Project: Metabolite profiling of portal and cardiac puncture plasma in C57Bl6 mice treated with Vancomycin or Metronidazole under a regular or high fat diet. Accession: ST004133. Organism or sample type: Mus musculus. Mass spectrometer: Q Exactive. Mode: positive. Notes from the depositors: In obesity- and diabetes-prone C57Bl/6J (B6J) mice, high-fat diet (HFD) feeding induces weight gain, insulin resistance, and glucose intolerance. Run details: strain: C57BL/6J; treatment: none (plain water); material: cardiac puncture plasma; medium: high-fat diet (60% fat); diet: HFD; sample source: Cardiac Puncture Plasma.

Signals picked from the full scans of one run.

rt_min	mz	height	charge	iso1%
6.62	448.339	2.3e5	1	31
6.62	87.060	2.0e5	-	-
6.62	89.617	3.3e5	-	-
6.62	89.615	2.4e5	-	-
6.62	427.386	1.7e5	1	29
6.64	146.092	3.7e5	-	-
6.64	249.059	1.8e5	-	-
6.64	794.598	2.0e6	1	54
6.65	796.576	2.6e6	1	47
6.65	792.582	1.3e6	1	50
6.65	796.612	9.2e5	1	43
6.65	159.091	5.1e5	-	-
6.65	792.545	2.9e5	1	59
6.65	146.059	2.0e5	-	-
6.65	87.173	5.3e5	-	-
6.66	87.172	4.6e5	-	-
6.66	227.078	2.3e5	-	-
6.67	87.060	2.4e6	-	-
6.67	87.396	1.1e6	-	-
6.67	195.639	4.6e5	2	40
6.67	195.889	1.8e5	-	-
6.67	234.068	2.6e6	1	14
6.67	87.396	2.0e6	-	-
6.67	87.508	7.9e5	-	-
6.67	428.371	7.7e5	1	37
6.67	768.547	5.2e5	1	45
6.68	87.173	1.1e6	-	-
6.68	798.589	4.8e5	1	54
6.68	87.619	2.8e5	-	-
6.68	778.531	2.7e5	1	57
6.68	301.119	1.9e5	-	-
6.68	426.355	2.9e6	1	26
6.69	87.174	1.5e6	-	-
6.69	742.569	5.9e5	1	45
6.69	754.531	3.6e5	1	64
6.69	196.897	2.3e5	-	-
6.69	87.733	2.1e5	-	-
6.70	196.646	5.9e5	-	-
6.70	87.619	4.7e5	-	-
6.70	429.315	2.8e6	1	26
6.70	84.282	1.5e6	-	-
6.71	87.508	2.5e6	-	-
6.71	84.393	9.2e5	-	-
6.71	770.561	7.1e5	1	43
6.71	87.622	5.3e5	-	-
6.71	117.065	3.5e5	-	-
6.72	209.091	3.6e5	-	-
6.72	771.600	2.2e5	-	-
6.72	193.095	1.7e5	-	-
6.72	772.613	7.1e5	1	49
6.73	774.590	1.4e6	1	44
6.73	424.339	9.7e5	1	24
6.73	84.730	2.5e5	-	-
6.73	84.059	2.3e5	-	-
6.73	184.072	1.4e6	-	-
6.73	84.617	6.7e5	-	-
6.74	160.013	1.9e5	-	-
6.74	84.619	1.3e6	-	-
6.74	84.505	1.1e6	-	-
6.74	189.639	8.3e5	2	20
6.74	759.622	6.8e5	-	-
6.75	270.216	2.1e5	-	-
6.76	84.506	1.6e6	-	-
6.76	189.889	3.4e5	-	-
6.77	745.587	1.1e6	-	-
6.77	769.552	3.0e5	2	75
6.77	744.547	1.6e6	1	49
6.77	746.562	1.3e6	1	41
6.77	81.615	4.7e5	-	-
6.77	380.253	1.7e5	-	-
6.78	744.584	2.0e6	-	-
6.78	730.532	1.9e6	1	51
6.78	781.044	2.6e5	1	72
6.78	84.731	2.0e5	-	-
6.78	774.628	4.6e5	1	45
6.78	81.393	2.4e5	-	-
6.78	768.581	2.0e5	-	-
6.79	781.547	2.5e6	-	-
6.79	206.091	9.5e5	1	16
6.79	748.576	7.7e5	1	37
6.79	774.557	4.1e5	1	51
6.79	752.513	1.8e5	-	-
6.79	788.536	1.7e5	-	-
6.79	81.617	1.2e6	-	-
6.79	398.323	1.1e6	1	26
6.79	718.568	8.1e5	1	43
6.79	81.616	8.1e5	-	-
6.79	564.355	5.5e5	1	36
6.79	81.728	5.2e5	-	-
6.79	81.727	3.0e5	-	-
6.79	776.605	1.8e5	-	-
6.80	158.091	2.4e6	1	9
6.80	102.127	1.3e6	-	-
6.80	234.097	7.4e5	-	-
6.80	772.540	2.3e5	-	-
6.80	80.024	2.2e5	-	-
6.80	232.081	6.0e5	1	18
6.80	791.627	5.0e5	-	-
6.80	88.075	4.0e5	-	-
6.80	704.516	1.8e5	-	-
6.81	174.135	1.1e6	-	-
6.81	720.548	6.4e5	1	40
6.81	228.073	4.4e5	-	-
6.81	158.091	2.2e6	-	-
6.81	706.532	1.6e6	1	47
6.81	648.375	1.0e6	1	33
6.81	301.283	9.9e5	-	-
6.81	768.542	2.1e5	2	81
6.81	128.130	7.3e5	-	-
6.81	347.139	5.0e5	-	-
6.81	254.063	3.3e5	-	-
6.82	720.583	2.1e6	1	44
6.82	371.324	5.0e5	1	33
6.82	191.080	1.4e6	-	-
6.82	193.096	1.3e6	1	11
6.82	176.070	4.4e5	1	12
6.82	130.049	2.3e5	-	-
6.82	302.286	1.8e5	-	-
6.83	393.306	3.7e5	1	23
6.83	250.178	2.1e5	1	14
6.83	101.070	5.9e5	-	-
6.83	127.124	5.8e5	-	-
6.83	396.308	3.4e5	1	35
6.83	394.292	2.1e5	-	-
6.83	391.281	2.1e5	-	-
6.84	213.062	8.4e5	1	15
6.84	272.206	3.5e5	-	-
6.84	114.066	2.9e5	-	-
6.84	653.330	2.3e5	-	-
6.84	187.021	2.1e5	-	-
6.84	369.121	2.0e5	-	-
6.85	144.981	9.0e5	1	6
6.85	221.091	7.0e5	1	13
6.85	131.048	3.8e5	-	-
6.85	167.083	2.8e5	-	-
6.85	211.052	1.8e5	-	-
6.85	118.064	2.4e5	-	-
6.85	172.123	2.0e5	-	-
6.85	149.059	5.1e5	1	12
6.85	190.085	2.1e5	-	-
6.86	102.127	2.1e6	-	-
6.86	210.049	1.6e6	-	-
6.86	127.124	1.2e6	1	10
6.86	776.572	3.3e5	1	53
6.86	175.133	1.7e5	-	-
6.86	427.300	1.7e5	-	-
6.86	794.559	1.7e5	-	-
6.86	218.099	1.1e6	1	12
6.86	370.292	1.0e6	1	24
6.86	130.158	4.8e5	-	-
6.86	151.096	3.3e5	-	-
6.86	168.089	2.3e5	-	-
6.86	157.109	1.8e5	-	-
6.86	352.068	1.7e5	-	-
6.88	372.308	1.1e6	1	22
6.88	88.112	4.3e5	-	-
6.88	130.097	6.8e5	-	-
6.89	135.101	2.6e5	-	-
6.89	347.147	2.9e6	-	-
6.89	101.070	8.7e5	-	-
6.89	369.129	4.8e5	1	24
6.90	171.148	2.3e6	-	-
6.90	145.169	2.2e5	-	-
6.90	90.976	4.5e5	-	-
6.90	130.097	9.4e5	1	6
6.90	348.151	6.5e5	1	10
6.91	102.127	2.7e6	-	-
6.91	130.097	8.6e5	1	6
6.91	286.221	3.8e5	1	12
6.91	146.164	3.7e5	-	-
6.92	128.081	1.1e6	1	5
6.92	83.060	3.3e5	-	-
6.92	173.077	4.0e5	1	8
6.93	101.070	9.0e5	1	5
6.93	124.086	3.3e5	1	11
6.93	90.976	4.9e5	-	-
6.93	158.153	4.7e5	1	10
6.93	368.276	2.2e5	1	28
6.94	72.080	1.0e6	1	4
6.94	103.130	2.5e5	-	-
6.94	132.101	2.4e5	-	-
6.94	165.054	1.6e6	-	-
6.94	155.009	4.6e5	-	-
6.94	231.169	2.5e5	-	-
6.95	347.296	3.0e5	1	19
6.96	123.043	2.9e5	-	-
6.96	165.054	2.5e6	1	11
6.96	613.334	2.2e5	-	-
6.97	136.075	1.7e6	-	-
6.97	362.017	2.6e5	-	-
6.97	221.091	2.4e5	-	-
6.97	72.080	2.9e6	1	6
6.97	608.381	3.9e5	1	48
6.97	100.075	2.5e5	-	-
6.97	147.043	2.3e5	-	-
6.97	396.184	2.0e5	-	-
6.98	343.293	1.2e6	1	19
6.98	226.043	1.1e6	1	6
6.98	154.122	3.9e5	-	-
6.98	274.095	2.8e5	-	-
